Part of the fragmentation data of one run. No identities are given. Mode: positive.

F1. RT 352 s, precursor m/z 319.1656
mz[164.0709]=1000
mz[136.0760]=594
mz[152.0709]=313
mz[196.0972]=232
mz[150.0553]=227
mz[287.1391]=133
mz[122.0602]=109
mz[184.0972]=67
mz[138.0916]=40
mz[124.0760]=40
mz[182.0814]=33

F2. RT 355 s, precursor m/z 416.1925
mz[89.0599]=1000
mz[133.0861]=534
mz[381.1542]=366
mz[349.1285]=287
mz[321.1337]=284
mz[367.1393]=259
mz[335.1497]=258
mz[303.1226]=256
mz[353.1595]=208
mz[363.1440]=203
mz[261.1127]=185
mz[275.1284]=182
mz[87.0443]=174
mz[331.1180]=167
mz[99.0805]=159
mz[289.1072]=158
mz[285.1125]=157
mz[307.1177]=152
mz[339.1448]=148
mz[293.1389]=146
mz[317.1389]=143
mz[134.0897]=139
mz[279.1230]=125
mz[215.1069]=118
mz[399.1681]=117
mz[229.1232]=117
mz[257.1186]=115
mz[173.0961]=115
mz[271.0998]=111
mz[90.0632]=109
mz[243.1018]=108
mz[303.1592]=108
mz[203.1063]=107
mz[289.1432]=107
mz[81.0701]=107
mz[233.1182]=106

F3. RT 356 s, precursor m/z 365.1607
mz[365.1606]=1000
mz[347.1506]=511
mz[329.1397]=381
mz[287.1295]=352
mz[301.1451]=348
mz[319.1553]=347
mz[241.1225]=336
mz[347.1883]=314
mz[199.1118]=294
mz[333.1410]=291
mz[171.1173]=289
mz[305.1399]=283
mz[329.1765]=271
mz[213.1282]=266
mz[227.1077]=259
mz[245.1172]=256
mz[259.1319]=238
mz[273.1509]=237
mz[255.1384]=223
mz[185.0963]=216
mz[283.1339]=215
mz[109.0649]=213
mz[107.0857]=213
mz[157.1011]=213
mz[227.1426]=212
mz[185.1327]=206
mz[269.1175]=204
mz[213.0912]=203
mz[145.1014]=198
mz[189.0907]=197
mz[183.1172]=188
mz[243.1382]=183
mz[99.0442]=182
mz[231.1382]=180
mz[217.1235]=180
mz[301.1151]=179

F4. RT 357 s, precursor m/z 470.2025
mz[435.1596]=1000
mz[99.0443]=792
mz[375.1451]=777
mz[417.1473]=671
mz[357.1334]=622
mz[329.1388]=594
mz[421.1467]=593
mz[389.1595]=572
mz[403.1344]=541
mz[453.1753]=524
mz[407.1740]=482
mz[315.1230]=438
mz[298.1439]=428
mz[447.3486]=401
mz[89.0601]=382
mz[297.1120]=381
mz[343.1173]=381
mz[371.1483]=375
mz[417.1948]=375
mz[333.1343]=339
mz[301.1431]=337
mz[435.2092]=337
mz[357.1713]=326
mz[297.1488]=323
mz[311.1274]=322
mz[83.0494]=316
mz[399.1427]=313
mz[269.1183]=306
mz[343.1560]=296
mz[135.0809]=293
mz[283.1336]=286
mz[109.0650]=283
mz[385.1666]=281
mz[371.1873]=276
mz[107.0857]=273
mz[231.1020]=272

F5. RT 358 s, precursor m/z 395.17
mz[395.1701]=1000
mz[377.1603]=449
mz[299.1280]=362
mz[331.1553]=342
mz[271.1333]=339
mz[317.1395]=321
mz[229.1225]=272
mz[345.1347]=271
mz[215.1077]=269
mz[363.1501]=266
mz[213.1273]=264
mz[257.1175]=259
mz[164.0708]=247
mz[359.1504]=247
mz[243.1387]=235
mz[157.1015]=232
mz[289.1438]=229
mz[285.1473]=227
mz[187.1113]=224
mz[349.1642]=221
mz[335.1483]=220
mz[199.1124]=218
mz[313.1431]=211
mz[303.1241]=202
mz[285.1149]=199
mz[225.1290]=197
mz[185.0967]=196
mz[189.0912]=194
mz[135.0808]=187
mz[143.0862]=187
mz[173.0965]=183
mz[107.0857]=182
mz[253.1240]=179
mz[243.1010]=179
mz[119.0858]=179
mz[197.0968]=177

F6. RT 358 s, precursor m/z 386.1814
mz[351.1467]=1000
mz[305.1406]=591
mz[337.1309]=573
mz[291.1251]=539
mz[369.1538]=500
mz[333.1350]=498
mz[273.1145]=487
mz[323.1516]=436
mz[319.1198]=375
mz[245.1177]=374
mz[351.1831]=327
mz[333.1723]=315
mz[309.1351]=286
mz[231.1023]=271
mz[287.1301]=258
mz[263.1277]=243
mz[227.1074]=210
mz[203.1068]=205
mz[305.1771]=202
mz[277.1414]=201
mz[259.0978]=194
mz[319.1566]=190
mz[217.1226]=186
mz[301.1450]=181
mz[259.1328]=175
mz[277.1096]=174
mz[175.1115]=173
mz[301.1151]=172
mz[231.1382]=165
mz[249.1123]=156
mz[213.0916]=153
mz[187.1115]=152
mz[287.1659]=151
mz[273.1503]=148
mz[219.1038]=143
mz[201.1290]=142

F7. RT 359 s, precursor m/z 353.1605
mz[353.1611]=1000
mz[335.1511]=579
mz[289.1452]=528
mz[229.1230]=494
mz[257.1178]=460
mz[215.1071]=428
mz[275.1298]=397
mz[317.1400]=360
mz[173.0963]=351
mz[187.1120]=339
mz[307.1550]=320
mz[201.0913]=310
mz[157.1016]=307
mz[159.1176]=291
mz[233.1164]=282
mz[321.1353]=262
mz[293.1400]=261
mz[261.1115]=260
mz[303.1248]=258
mz[109.0651]=253
mz[203.1072]=252
mz[119.0855]=250
mz[243.1013]=250
mz[229.0870]=247
mz[336.1511]=247
mz[161.0965]=247
mz[173.1325]=244
mz[201.1278]=243
mz[107.0856]=242
mz[133.1007]=239
mz[211.1129]=236
mz[123.0808]=233
mz[261.1476]=231
mz[135.0805]=230
mz[145.1016]=228
mz[271.1343]=223

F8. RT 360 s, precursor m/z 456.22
mz[421.1478]=1000
mz[421.1886]=947
mz[403.1823]=873
mz[407.1268]=702
mz[329.1387]=685
mz[361.1275]=671
mz[343.1180]=642
mz[439.1535]=639
mz[375.1855]=633
mz[393.1506]=614
mz[361.1655]=613
mz[375.1395]=566
mz[389.1167]=561
mz[403.1372]=540
mz[315.1226]=537
mz[389.1660]=518
mz[371.1509]=510
mz[333.1348]=481
mz[315.1601]=460
mz[357.1729]=453
mz[287.1282]=452
mz[301.1070]=433
mz[407.1731]=432
mz[325.1442]=410
mz[447.3498]=400
mz[357.1305]=386
mz[379.1365]=378
mz[255.1389]=377
mz[283.1334]=377
mz[301.1433]=366
mz[343.1555]=358
mz[269.1181]=354
mz[271.1334]=345
mz[245.1176]=344
mz[347.1498]=344
mz[371.1115]=329

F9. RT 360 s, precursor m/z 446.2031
mz[411.1664]=1000
mz[351.1447]=829
mz[393.1528]=746
mz[379.1397]=741
mz[333.1338]=681
mz[361.1292]=596
mz[365.1616]=593
mz[291.1234]=537
mz[301.1076]=535
mz[287.1281]=528
mz[273.1122]=523
mz[397.1511]=519
mz[305.1379]=503
mz[319.1184]=502
mz[245.1181]=500
mz[231.1021]=451
mz[315.1234]=448
mz[167.0707]=397
mz[347.1131]=378
mz[347.1502]=371
mz[109.0651]=352
mz[369.1565]=349
mz[301.1445]=344
mz[219.1026]=336
mz[163.0759]=336
mz[337.1285]=335
mz[365.1229]=333
mz[259.0974]=327
mz[383.1705]=325
mz[123.0808]=323
mz[319.1544]=321
mz[227.1074]=320
mz[259.1347]=320
mz[95.0494]=319
mz[147.0809]=317
mz[161.0966]=316

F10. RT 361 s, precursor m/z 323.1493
mz[323.1497]=1000
mz[305.1392]=412
mz[245.1175]=295
mz[217.1228]=281
mz[259.1328]=261
mz[199.1118]=240
mz[203.1067]=231
mz[265.1438]=218
mz[277.1441]=218
mz[231.1380]=215
mz[171.1171]=197
mz[131.0706]=196
mz[175.1121]=194
mz[231.1022]=193
mz[305.1759]=190
mz[159.1176]=185
mz[119.0859]=183
mz[109.0649]=175
mz[249.1123]=171
mz[157.1013]=167
mz[273.1132]=167
mz[291.1255]=167
mz[287.1288]=164
mz[189.0917]=162
mz[95.0493]=157
mz[189.1278]=155
mz[187.0882]=152
mz[263.1293]=149
mz[185.0965]=147
mz[217.0870]=147
mz[161.0965]=140
mz[287.1668]=140
mz[227.1079]=140
mz[145.1017]=139
mz[147.0809]=138
mz[173.0968]=135

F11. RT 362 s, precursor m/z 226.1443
mz[166.1230]=1000
mz[194.1180]=643
mz[150.0916]=140
mz[226.1441]=99
mz[100.0759]=79
mz[124.0761]=40
mz[82.0655]=24
mz[115.0756]=24
mz[138.0916]=22

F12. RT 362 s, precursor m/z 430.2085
mz[395.1748]=1000
mz[377.1604]=791
mz[317.1390]=782
mz[335.1494]=726
mz[363.1456]=711
mz[349.1652]=659
mz[381.1601]=575
mz[303.1229]=574
mz[345.1339]=534
mz[353.1611]=522
mz[395.1242]=503
mz[321.1338]=500
mz[335.1124]=500
mz[289.1436]=492
mz[271.1338]=491
mz[367.1787]=452
mz[257.1177]=440
mz[299.1283]=432
mz[363.1068]=427
mz[275.1281]=425
mz[381.1101]=410
mz[413.1894]=409
mz[289.1070]=391
mz[367.1354]=389
mz[307.1180]=357
mz[349.1281]=347
mz[331.1553]=340
mz[317.1030]=340
mz[189.0915]=338
mz[359.1493]=337
mz[231.1022]=331
mz[247.0974]=328
mz[285.1123]=326
mz[307.1542]=304
mz[233.1162]=303
mz[245.1173]=303

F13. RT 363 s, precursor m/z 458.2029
mz[423.1643]=1000
mz[89.0599]=979
mz[363.1448]=906
mz[345.1339]=848
mz[133.0861]=837
mz[405.1508]=737
mz[391.1362]=669
mz[409.1486]=655
mz[285.1128]=634
mz[303.1235]=619
mz[377.1606]=569
mz[299.1279]=560
mz[395.1734]=524
mz[129.0912]=508
mz[317.1393]=493
mz[327.1232]=490
mz[447.3452]=456
mz[373.1260]=431
mz[257.1182]=424
mz[173.0962]=417
mz[313.1445]=410
mz[359.1527]=398
mz[331.1503]=391
mz[381.1540]=389
mz[331.1172]=373
mz[345.1719]=369
mz[167.0720]=364
mz[271.1316]=363
mz[313.1070]=357
mz[271.0968]=354
mz[359.1124]=342
mz[229.1227]=328
mz[349.1290]=327
mz[289.1078]=322
mz[241.1236]=320
mz[215.1080]=320

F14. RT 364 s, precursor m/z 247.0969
mz[187.0757]=1000
mz[135.0807]=971
mz[247.0968]=833
mz[159.0808]=657
mz[215.0707]=552
mz[188.0836]=465
mz[121.0287]=340
mz[113.0599]=294
mz[233.0813]=241
mz[219.1022]=209
mz[131.0858]=142
mz[145.0651]=124
mz[107.0494]=110
mz[153.0549]=110
mz[173.0601]=94
mz[191.1069]=92
mz[127.0755]=90
mz[145.0863]=79
mz[103.0393]=76
mz[109.0651]=75
mz[85.0651]=68
mz[147.0807]=64
mz[125.0600]=62
mz[144.0573]=54
mz[81.0702]=53
mz[183.1019]=52
mz[173.1327]=49
mz[113.0236]=49
mz[141.0700]=49
mz[95.0494]=44
mz[189.0549]=41
mz[173.0964]=40
mz[201.1281]=38
mz[161.0967]=37
mz[159.1166]=35
mz[205.0855]=31

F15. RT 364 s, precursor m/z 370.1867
mz[335.1492]=1000
mz[353.1603]=812
mz[307.1541]=564
mz[289.1438]=535
mz[317.1389]=468
mz[321.1342]=449
mz[275.1287]=385
mz[303.1227]=326
mz[257.1180]=323
mz[229.1225]=312
mz[335.1865]=302
mz[370.1895]=293
mz[293.1387]=279
mz[353.1224]=277
mz[271.1334]=260
mz[215.1075]=259
mz[247.1330]=246
mz[233.1173]=214
mz[201.1275]=205
mz[307.1174]=203
mz[338.1635]=199
mz[173.0964]=196
mz[335.1121]=193
mz[261.1126]=193
mz[275.0924]=187
mz[243.1382]=183
mz[187.1127]=168
mz[285.1118]=167
mz[317.1751]=166
mz[261.1493]=165
mz[187.0760]=165
mz[231.1386]=162
mz[171.1172]=156
mz[293.1014]=151
mz[119.0859]=150
mz[229.0864]=150

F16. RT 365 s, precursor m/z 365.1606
mz[117.0549]=1000
mz[365.1588]=936
mz[347.1504]=333
mz[301.1441]=307
mz[287.1286]=271
mz[319.1548]=253
mz[241.1227]=245
mz[199.1120]=236
mz[305.1393]=233
mz[259.1324]=230
mz[333.1375]=213
mz[255.1382]=209
mz[329.1389]=203
mz[171.1174]=197
mz[185.0965]=192
mz[109.0651]=175
mz[273.1489]=172
mz[227.1079]=172
mz[213.1277]=170
mz[157.1019]=169
mz[329.1757]=168
mz[347.1873]=167
mz[269.1180]=163
mz[283.1351]=162
mz[273.1136]=162
mz[173.0964]=147
mz[163.0758]=144
mz[123.0808]=143
mz[217.1233]=143
mz[119.0858]=142
mz[159.0810]=140
mz[105.0701]=139
mz[213.0909]=139
mz[203.1074]=137
mz[245.1169]=135
mz[187.1112]=134

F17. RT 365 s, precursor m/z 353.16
mz[353.1604]=1000
mz[95.0857]=840
mz[81.0702]=795
mz[121.1013]=741
mz[133.1015]=706
mz[119.0858]=701
mz[93.0700]=656
mz[107.0858]=652
mz[229.1229]=611
mz[321.1427]=596
mz[335.1500]=571
mz[159.1173]=559
mz[289.1439]=524
mz[275.1283]=483
mz[131.0858]=472
mz[109.1015]=459
mz[187.1119]=458
mz[135.1170]=452
mz[173.1329]=450
mz[317.1387]=443
mz[243.2108]=438
mz[215.1071]=422
mz[147.1170]=406
mz[145.1014]=404
mz[105.0701]=379
mz[91.0543]=366
mz[161.0962]=355
mz[257.1179]=351
mz[303.1230]=338
mz[161.1330]=335
mz[79.0546]=334
mz[307.1551]=333
mz[171.1170]=325
mz[201.1279]=322
mz[243.1381]=314
mz[135.0809]=314

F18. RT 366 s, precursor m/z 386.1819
mz[351.1443]=1000
mz[369.1550]=646
mz[291.1231]=614
mz[337.1287]=613
mz[323.1492]=527
mz[305.1383]=516
mz[245.1181]=425
mz[319.1175]=413
mz[273.1126]=392
mz[333.1332]=382
mz[351.1817]=338
mz[333.1707]=304
mz[277.1436]=294
mz[231.1023]=291
mz[259.0976]=283
mz[309.1329]=277
mz[203.1073]=276
mz[287.1282]=266
mz[263.1282]=256
mz[217.1227]=226
mz[319.1548]=221
mz[301.1074]=210
mz[259.1327]=200
mz[277.1079]=199
mz[187.1120]=194
mz[273.1482]=193
mz[249.1130]=189
mz[227.1073]=188
mz[287.1647]=180
mz[305.1746]=177
mz[229.1230]=174
mz[173.0964]=172
mz[107.0855]=169
mz[161.0970]=167
mz[301.1445]=166
mz[201.1275]=163

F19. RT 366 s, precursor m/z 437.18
mz[419.1719]=1000
mz[405.1583]=804
mz[313.1444]=774
mz[267.1386]=696
mz[341.1398]=694
mz[211.1126]=668
mz[359.1502]=665
mz[299.1284]=633
mz[109.0651]=585
mz[173.0963]=583
mz[327.1228]=583
mz[387.1453]=580
mz[327.1600]=580
mz[373.1669]=580
mz[391.1790]=575
mz[401.1598]=573
mz[171.1177]=561
mz[331.1552]=559
mz[225.1282]=556
mz[177.0922]=546
mz[295.1323]=543
mz[253.1230]=539
mz[105.0702]=537
mz[420.1703]=534
mz[199.1123]=532
mz[377.1587]=530
mz[229.1231]=526
mz[281.1184]=520
mz[255.1387]=511
mz[323.1276]=511
mz[215.1081]=506
mz[355.1542]=500
mz[271.1336]=500
mz[119.0858]=499
mz[161.0970]=492
mz[285.1488]=491

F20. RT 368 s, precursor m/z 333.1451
mz[301.1185]=1000
mz[273.1238]=864
mz[333.1421]=372
mz[255.1135]=352
mz[283.1081]=317
mz[259.1084]=123
mz[240.0894]=111
mz[315.1600]=91
mz[315.1312]=91
mz[241.0981]=86
mz[288.1233]=84
mz[256.0973]=80
mz[227.1187]=76
mz[228.0898]=67
mz[229.0981]=50
mz[269.1543]=49
mz[287.1654]=43
mz[188.1073]=41
mz[245.0948]=40
mz[228.1055]=40
mz[214.0873]=39
mz[268.0840]=38
mz[287.1352]=35
mz[122.0604]=34
mz[216.1024]=32
mz[191.1068]=30
mz[284.0920]=30
mz[119.0859]=29
mz[231.1140]=29
mz[157.1010]=28
mz[266.0809]=25
mz[138.0550]=25
mz[185.0965]=24
mz[145.1017]=24
mz[136.0759]=23
mz[227.1438]=23

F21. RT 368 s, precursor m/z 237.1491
mz[237.1483]=1000
mz[219.1383]=226
mz[159.1172]=223
mz[177.0914]=180
mz[163.0756]=143
mz[135.0809]=119
mz[191.1072]=116
mz[177.1277]=113
mz[131.0857]=109
mz[219.1025]=108
mz[149.0967]=99
mz[107.0858]=96
mz[181.0861]=96
mz[121.0649]=94
mz[119.0857]=86
mz[159.0808]=84
mz[139.0756]=81
mz[133.1015]=81
mz[161.0962]=79
mz[145.1014]=78
mz[121.1014]=77
mz[99.0444]=75
mz[109.0651]=74
mz[173.1325]=72
mz[93.0699]=71
mz[179.1068]=71
mz[117.0700]=66
mz[81.0701]=64
mz[163.1122]=62
mz[105.0702]=61
mz[191.1428]=60
mz[173.0961]=58
mz[205.0847]=57
mz[123.0807]=57
mz[149.0609]=55
mz[160.0690]=53

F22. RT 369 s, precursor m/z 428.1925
mz[393.1508]=1000
mz[333.1338]=705
mz[411.1626]=647
mz[347.1494]=627
mz[365.1608]=625
mz[379.1371]=614
mz[375.1439]=580
mz[375.1820]=504
mz[393.1938]=499
mz[315.1232]=486
mz[361.1273]=475
mz[287.1277]=461
mz[351.1448]=439
mz[301.1440]=413
mz[315.1595]=383
mz[319.1549]=370
mz[361.1681]=335
mz[329.1388]=329
mz[347.1866]=327
mz[259.1334]=321
mz[269.1177]=320
mz[343.1556]=313
mz[227.1074]=299
mz[297.1480]=296
mz[273.1152]=295
mz[329.1764]=291
mz[283.1335]=285
mz[287.1646]=281
mz[305.1389]=274
mz[255.1031]=271
mz[245.1180]=269
mz[109.0651]=266
mz[301.1082]=264
mz[275.1286]=248
mz[273.1452]=248
mz[173.0963]=243

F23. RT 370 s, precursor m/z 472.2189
mz[437.1860]=1000
mz[89.0599]=994
mz[391.1793]=770
mz[419.1687]=731
mz[377.1637]=634
mz[405.1565]=633
mz[359.1494]=594
mz[133.0862]=557
mz[331.1544]=505
mz[423.1732]=491
mz[317.1393]=487
mz[299.1278]=453
mz[345.1331]=444
mz[341.1401]=439
mz[387.1447]=425
mz[313.1427]=420
mz[363.1443]=415
mz[285.1111]=346
mz[87.0442]=345
mz[113.0598]=341
mz[257.1176]=338
mz[345.1700]=335
mz[327.1227]=325
mz[117.0548]=325
mz[217.0866]=308
mz[373.1649]=301
mz[409.1869]=301
mz[273.1129]=300
mz[377.1223]=297
mz[227.1076]=291
mz[135.0809]=291
mz[275.1288]=291
mz[447.3467]=286
mz[215.1075]=285
mz[297.1482]=283
mz[391.1365]=282

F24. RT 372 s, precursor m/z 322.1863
mz[153.0912]=1000
mz[117.0548]=291
mz[109.0650]=205
mz[81.0701]=98
mz[161.0812]=59
mz[79.0545]=21

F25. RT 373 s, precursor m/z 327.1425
mz[327.1406]=1000
mz[249.1118]=200
mz[295.1177]=174
mz[193.0861]=167
mz[235.0961]=152
mz[267.1222]=152
mz[189.0913]=149
mz[217.0867]=146
mz[231.1018]=135
mz[161.0965]=133
mz[147.0804]=123
mz[119.0858]=119
mz[221.1171]=113
mz[207.1014]=112
mz[203.1063]=105
mz[309.1328]=97
mz[107.0855]=92
mz[277.1064]=91
mz[109.0648]=89
mz[175.0754]=85
mz[123.0808]=84
mz[93.0699]=82
mz[173.0965]=77
mz[253.1054]=77
mz[189.1280]=75
mz[105.0698]=74
mz[171.0801]=72
mz[263.1265]=72
mz[135.0807]=70
mz[97.0647]=70
mz[133.1013]=70
mz[175.1118]=68
mz[159.0807]=67
mz[157.1012]=67
mz[143.0852]=66
mz[149.0959]=64

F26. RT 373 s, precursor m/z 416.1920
mz[381.1523]=1000
mz[321.1345]=924
mz[303.1233]=824
mz[335.1499]=724
mz[367.1403]=714
mz[353.1611]=694
mz[349.1289]=616
mz[363.1423]=596
mz[363.1819]=555
mz[275.1288]=537
mz[289.1078]=512
mz[293.1392]=512
mz[339.1446]=485
mz[261.1132]=479
mz[303.1596]=461
mz[307.1185]=450
mz[381.2008]=449
mz[243.1022]=415
mz[331.1177]=411
mz[349.1664]=393
mz[257.1181]=393
mz[289.1441]=387
mz[187.1114]=386
mz[201.0920]=385
mz[399.1659]=384
mz[215.1072]=382
mz[233.1171]=382
mz[173.0962]=368
mz[317.1392]=362
mz[219.1018]=354
mz[229.1233]=351
mz[331.1555]=342
mz[243.1387]=326
mz[217.1221]=319
mz[321.1702]=318
mz[271.0968]=315

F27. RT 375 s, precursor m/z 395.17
mz[395.1708]=1000
mz[377.1618]=548
mz[317.1399]=476
mz[331.1554]=462
mz[271.1339]=456
mz[299.1285]=421
mz[253.1233]=324
mz[363.1443]=317
mz[257.1172]=313
mz[229.1229]=306
mz[239.1078]=302
mz[215.1070]=293
mz[109.0650]=291
mz[359.1465]=290
mz[243.1385]=287
mz[345.1332]=269
mz[187.1115]=269
mz[289.1450]=261
mz[285.1492]=254
mz[211.1126]=249
mz[173.0962]=242
mz[119.0857]=238
mz[197.0962]=233
mz[157.1007]=233
mz[123.0806]=229
mz[171.1171]=228
mz[189.0916]=228
mz[159.1178]=224
mz[201.1284]=221
mz[275.1299]=221
mz[303.1601]=220
mz[203.1077]=220
mz[145.1019]=219
mz[349.1662]=218
mz[273.1498]=217
mz[285.1141]=216

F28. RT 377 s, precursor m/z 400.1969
mz[190.1592]=1000
mz[365.1599]=838
mz[351.1446]=579
mz[347.1493]=507
mz[305.1388]=481
mz[319.1541]=480
mz[333.1336]=457
mz[383.1711]=451
mz[287.1281]=419
mz[117.0549]=389
mz[337.1647]=351
mz[259.1328]=326
mz[273.1126]=299
mz[245.1169]=296
mz[315.1226]=259
mz[301.1435]=250
mz[273.1464]=237
mz[291.1229]=234
mz[365.1223]=213
mz[365.1980]=209
mz[227.1075]=192
mz[347.1871]=189
mz[277.1436]=187
mz[291.1587]=186
mz[101.0598]=185
mz[241.1235]=182
mz[231.1379]=181
mz[323.1492]=181
mz[269.1175]=180
mz[217.1230]=175
mz[301.1071]=173
mz[255.1376]=163
mz[159.1169]=157
mz[203.1069]=156
mz[319.1176]=156
mz[187.1115]=154

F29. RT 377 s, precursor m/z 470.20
mz[435.1570]=1000
mz[89.0598]=743
mz[357.1337]=727
mz[375.1418]=697
mz[403.1344]=629
mz[389.1582]=601
mz[407.1713]=583
mz[421.1452]=567
mz[329.1387]=527
mz[453.1677]=509
mz[417.1443]=494
mz[99.0442]=486
mz[417.1933]=443
mz[339.1226]=438
mz[435.2082]=415
mz[315.1230]=413
mz[343.1505]=413
mz[343.1172]=404
mz[325.1436]=390
mz[311.1281]=385
mz[393.1546]=363
mz[385.1282]=357
mz[311.1646]=350
mz[93.0701]=345
mz[371.1861]=332
mz[283.1331]=316
mz[447.3475]=315
mz[315.1592]=314
mz[285.1491]=312
mz[287.1285]=311
mz[389.1989]=307
mz[339.1609]=307
mz[269.1187]=305
mz[297.1128]=302
mz[297.1493]=302
mz[301.1443]=300

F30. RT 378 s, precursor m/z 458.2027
mz[423.1625]=1000
mz[391.1347]=912
mz[345.1338]=787
mz[363.1440]=770
mz[405.1480]=740
mz[409.1472]=695
mz[331.1180]=652
mz[303.1227]=589
mz[359.1492]=538
mz[377.1624]=510
mz[285.1124]=508
mz[299.1279]=503
mz[395.1721]=470
mz[441.1740]=458
mz[373.1671]=434
mz[313.1073]=403
mz[349.1298]=396
mz[189.0911]=392
mz[447.3482]=386
mz[243.1014]=384
mz[391.1771]=378
mz[331.1549]=371
mz[317.1392]=369
mz[405.1932]=368
mz[335.1494]=364
mz[301.1455]=354
mz[381.1543]=351
mz[257.1172]=350
mz[327.1591]=346
mz[341.1392]=345
mz[215.1074]=341
mz[289.1078]=333
mz[201.0919]=323
mz[271.0966]=320
mz[313.1440]=317
mz[163.0757]=307

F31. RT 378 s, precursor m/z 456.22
mz[421.1944]=1000
mz[403.1799]=746
mz[375.1834]=719
mz[407.1257]=707
mz[389.1637]=698
mz[361.1287]=661
mz[361.1664]=640
mz[343.1539]=614
mz[421.1458]=605
mz[315.1598]=544
mz[407.1721]=542
mz[389.1149]=501
mz[343.1234]=500
mz[301.1438]=485
mz[347.1495]=471
mz[357.1705]=460
mz[283.1334]=449
mz[301.1070]=432
mz[325.1439]=425
mz[315.1223]=411
mz[297.1481]=405
mz[375.1402]=405
mz[371.1500]=399
mz[447.3474]=398
mz[393.1477]=397
mz[329.1385]=396
mz[311.1277]=392
mz[439.2085]=385
mz[269.1198]=381
mz[379.1370]=345
mz[255.1385]=340
mz[173.0963]=338
mz[393.1918]=337
mz[245.1177]=331
mz[329.1758]=330
mz[287.1292]=328

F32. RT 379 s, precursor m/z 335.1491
mz[335.1489]=1000
mz[317.1389]=403
mz[243.1384]=356
mz[317.1755]=336
mz[289.1438]=331
mz[257.1188]=314
mz[141.0911]=293
mz[187.1118]=265
mz[229.1222]=259
mz[99.0805]=254
mz[275.1288]=252
mz[271.1336]=245
mz[145.1015]=219
mz[271.1663]=206
mz[215.1069]=205
mz[171.1165]=202
mz[109.0651]=198
mz[183.1170]=195
mz[157.1017]=194
mz[173.0963]=193
mz[159.1171]=188
mz[197.0966]=179
mz[243.1017]=175
mz[299.1275]=169
mz[211.1128]=165
mz[169.1014]=164
mz[299.1643]=160
mz[81.0701]=156
mz[225.1284]=152
mz[159.0804]=150
mz[107.0856]=148
mz[161.0970]=146
mz[119.0856]=145
mz[201.1285]=145
mz[185.1323]=145
mz[215.1434]=143

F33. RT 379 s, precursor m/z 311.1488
mz[233.1174]=1000
mz[265.1432]=898
mz[205.1225]=577
mz[311.1481]=570
mz[251.0898]=487
mz[293.1383]=418
mz[187.1116]=417
mz[215.1072]=399
mz[173.0963]=397
mz[219.1018]=343
mz[247.1328]=322
mz[279.1241]=316
mz[261.1126]=307
mz[191.1074]=271
mz[123.0806]=244
mz[251.1268]=243
mz[201.0916]=239
mz[145.1013]=228
mz[119.0857]=223
mz[107.0858]=221
mz[109.1015]=216
mz[163.0751]=204
mz[121.1014]=194
mz[135.0806]=194
mz[159.0808]=192
mz[149.0963]=188
mz[229.1229]=184
mz[177.0919]=183
mz[105.0700]=182
mz[133.1011]=178
mz[109.0650]=178
mz[159.1176]=173
mz[275.1278]=169
mz[161.0961]=164
mz[81.0701]=164
mz[219.1382]=163

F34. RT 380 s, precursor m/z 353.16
mz[353.1593]=1000
mz[275.1292]=646
mz[229.1229]=574
mz[335.1499]=545
mz[215.1073]=491
mz[321.1362]=473
mz[187.1115]=455
mz[289.1450]=453
mz[257.1180]=453
mz[141.0913]=444
mz[173.0963]=434
mz[145.1015]=429
mz[247.1328]=428
mz[243.1381]=415
mz[261.1490]=374
mz[261.1107]=373
mz[303.1247]=370
mz[317.1398]=356
mz[307.1556]=353
mz[233.1174]=352
mz[219.1024]=345
mz[293.1398]=343
mz[243.1012]=336
mz[123.0809]=324
mz[142.0950]=317
mz[119.0858]=315
mz[159.1171]=314
mz[107.0858]=311
mz[335.1867]=307
mz[171.1165]=302
mz[175.0764]=289
mz[201.0913]=287
mz[191.1079]=284
mz[157.1013]=281
mz[201.1277]=275
mz[203.1070]=272

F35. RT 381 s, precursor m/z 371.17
mz[371.1683]=1000
mz[215.1074]=106
mz[293.1364]=103
mz[275.1282]=100
mz[261.1126]=100
mz[135.0807]=87
mz[336.1530]=87
mz[321.1312]=87
mz[354.1636]=86
mz[233.1173]=84
mz[243.1012]=83
mz[173.0966]=82
mz[121.0651]=80
mz[119.0854]=78
mz[107.0856]=75
mz[205.0866]=74
mz[145.1016]=74
mz[95.0492]=73
mz[149.0967]=73
mz[187.1122]=71
mz[95.0858]=70
mz[189.0913]=69
mz[229.1234]=69
mz[157.1014]=69
mz[161.0965]=68
mz[335.1490]=67
mz[187.0757]=67
mz[83.0493]=67
mz[133.1015]=65
mz[303.1235]=63
mz[307.1543]=61
mz[159.0809]=60
mz[289.1438]=60
mz[99.0441]=60
mz[109.1013]=60
mz[247.0975]=60

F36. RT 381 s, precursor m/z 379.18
mz[283.1078]=1000
mz[255.1135]=719
mz[315.1326]=576
mz[241.0984]=386
mz[379.1751]=289
mz[361.1659]=96
mz[347.1566]=82
mz[301.1440]=78
mz[255.1384]=74
mz[343.1539]=67
mz[241.1224]=58
mz[283.1313]=52
mz[273.1489]=49
mz[333.1693]=49
mz[269.1186]=48
mz[213.1269]=47
mz[287.1301]=46
mz[119.0857]=45
mz[199.1118]=45
mz[145.1010]=43
mz[269.1535]=43
mz[329.1397]=42
mz[171.1167]=42
mz[319.1176]=41
mz[319.1552]=37
mz[105.0699]=37
mz[135.0808]=37
mz[157.1018]=36
mz[215.1068]=36
mz[229.1225]=36
mz[185.0965]=36
mz[227.1181]=35
mz[297.1479]=35
mz[362.1662]=34
mz[187.1122]=34
mz[123.0806]=33

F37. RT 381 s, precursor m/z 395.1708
mz[395.1696]=1000
mz[271.1333]=358
mz[317.1390]=342
mz[377.1578]=335
mz[331.1547]=300
mz[299.1276]=293
mz[363.1487]=289
mz[229.1232]=283
mz[215.1068]=256
mz[289.1430]=251
mz[285.1488]=250
mz[243.1381]=249
mz[133.1016]=242
mz[257.1175]=224
mz[171.1168]=220
mz[157.1012]=214
mz[359.1484]=211
mz[313.1432]=209
mz[345.1340]=207
mz[285.1128]=205
mz[173.0964]=197
mz[349.1656]=194
mz[159.0808]=194
mz[119.0857]=192
mz[335.1500]=188
mz[107.0857]=188
mz[121.1014]=178
mz[211.1110]=178
mz[145.1021]=172
mz[225.1271]=172
mz[303.1302]=165
mz[201.1275]=162
mz[303.1592]=161
mz[359.1872]=160
mz[231.1022]=157
mz[177.0915]=155

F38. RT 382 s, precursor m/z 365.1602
mz[365.1592]=1000
mz[347.1483]=339
mz[287.1284]=334
mz[329.1758]=284
mz[347.1870]=275
mz[301.1437]=257
mz[227.1072]=233
mz[259.1323]=232
mz[319.1544]=231
mz[241.1222]=229
mz[305.1392]=224
mz[315.1237]=223
mz[269.1180]=222
mz[199.1118]=215
mz[203.1066]=213
mz[301.1799]=213
mz[185.0965]=209
mz[171.1166]=203
mz[273.1478]=202
mz[329.1387]=196
mz[231.1375]=196
mz[213.1271]=194
mz[157.1014]=193
mz[255.1394]=191
mz[333.1360]=190
mz[119.0856]=189
mz[109.0651]=184
mz[145.1013]=180
mz[189.0914]=177
mz[287.1646]=175
mz[213.0913]=170
mz[173.0961]=168
mz[273.1144]=167
mz[135.0806]=164
mz[187.1119]=164
mz[245.1177]=164

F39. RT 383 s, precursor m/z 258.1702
mz[113.0598]=1000
mz[111.0806]=571
mz[223.1333]=478
mz[241.1438]=406
mz[195.1384]=148
mz[177.1275]=132
mz[205.1227]=111
mz[258.1672]=47
mz[121.1013]=47
mz[135.1165]=25
mz[159.1170]=20

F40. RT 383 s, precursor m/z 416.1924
mz[321.1351]=1000
mz[381.1555]=915
mz[367.1402]=866
mz[349.1299]=858
mz[303.1237]=735
mz[335.1503]=730
mz[339.1461]=717
mz[261.1122]=610
mz[399.1628]=558
mz[381.1990]=555
mz[353.1613]=528
mz[117.0547]=518
mz[307.1190]=518
mz[363.1826]=505
mz[363.1432]=505
mz[303.1599]=501
mz[243.1016]=470
mz[275.1293]=463
mz[289.1084]=434
mz[331.1190]=429
mz[285.1496]=407
mz[215.1078]=398
mz[271.0980]=397
mz[293.1405]=396
mz[279.1234]=389
mz[201.0916]=383
mz[349.1670]=372
mz[109.0648]=366
mz[289.1449]=364
mz[217.1231]=358
mz[247.0982]=357
mz[243.1396]=347
mz[229.1219]=344
mz[317.1039]=334
mz[159.0816]=332
mz[205.0874]=326

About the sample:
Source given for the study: environmental samples
Mass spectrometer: Q Exactive
Extract: solid-phase extraction (PPL)
Setting: coral reef, Moorea
Material: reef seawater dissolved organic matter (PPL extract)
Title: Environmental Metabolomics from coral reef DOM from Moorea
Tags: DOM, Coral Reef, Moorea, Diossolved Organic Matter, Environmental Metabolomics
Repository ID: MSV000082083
